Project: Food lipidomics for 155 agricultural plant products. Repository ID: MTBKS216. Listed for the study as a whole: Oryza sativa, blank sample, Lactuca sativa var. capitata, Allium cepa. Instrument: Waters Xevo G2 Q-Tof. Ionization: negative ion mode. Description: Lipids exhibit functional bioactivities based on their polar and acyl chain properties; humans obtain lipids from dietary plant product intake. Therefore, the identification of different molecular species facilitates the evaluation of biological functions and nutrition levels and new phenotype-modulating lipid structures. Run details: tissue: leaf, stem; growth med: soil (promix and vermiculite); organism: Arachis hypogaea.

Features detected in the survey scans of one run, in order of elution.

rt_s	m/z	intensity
676	699.493	4.5e2
676	319.228	3.5e2
676	137.030	2.2e2
677	109.040	7.7e2
677	320.719	4.2e2
677	101.935	2.5e2
677	673.461	3.1e2
677	146.967	3.1e2
678	695.466	9.2e2
678	144.881	5.3e2
678	199.805	2.6e2
678	123.057	2.2e2
678	324.710	2.2e2
678	318.721	2.1e2
678	139.004	2.3e2
679	136.051	2.5e2
679	182.835	2.9e2
679	138.019	2.3e2
679	672.476	2.3e2
679	142.883	5.0e2
679	120.056	2.1e2
680	697.481	3.8e2
680	124.053	2.4e2
680	123.054	4.8e2
680	300.208	4.3e2
680	696.461	2.3e2
681	221.843	4.3e2
681	221.849	4.6e2
681	187.941	2.9e2
681	150.065	2.6e2
681	494.110	3.6e2
681	106.040	2.4e2
682	121.042	2.3e2
682	952.519	2.1e2
682	134.896	2.0e2
682	673.483	3.2e2
682	319.225	3.2e2
682	696.471	2.7e2
682	137.034	2.0e2
683	699.499	4.1e2
683	938.549	6.0e2
683	697.482	5.9e2
683	146.968	3.2e2
683	695.467	6.3e2
683	182.846	4.5e2
683	318.718	3.4e2
683	734.467	2.8e2
684	197.802	9.2e2
684	109.041	7.8e2
684	139.004	2.6e2
685	699.492	4.6e2
685	324.714	2.9e2
685	162.840	2.7e2
685	320.716	5.2e2
685	146.964	4.6e2
685	693.452	3.4e2
685	113.002	2.6e2
685	182.837	2.3e2
685	669.450	4.0e2
686	199.803	4.0e2
686	123.064	5.1e2
686	485.285	2.6e2
686	195.813	3.4e2
687	937.538	9.0e2
687	119.021	3.1e2
687	221.844	3.7e2
687	324.715	2.7e2
687	243.956	2.1e2
687	109.041	8.1e2
687	695.462	6.6e2
687	146.882	2.9e2
688	939.504	2.4e2
688	937.524	6.0e2
688	124.054	2.5e2
688	182.838	2.2e2
690	144.882	5.3e2
690	124.051	2.7e2
690	199.808	4.8e2
690	142.886	3.5e2
690	219.842	5.2e2
690	696.475	3.3e2
691	221.845	9.2e2
691	669.448	2.6e2
691	219.847	4.5e2
691	146.968	3.8e2
692	938.536	5.0e2
692	695.471	4.8e2
692	195.812	6.8e2
692	324.708	4.5e2
692	699.508	4.9e2
692	121.040	2.7e2
692	257.822	4.7e2
692	146.878	2.1e2
693	697.476	3.9e2
693	159.974	2.9e2
693	693.447	2.3e2
693	674.477	2.3e2
693	255.819	2.0e2
694	758.473	3.2e2
694	119.948	2.0e2
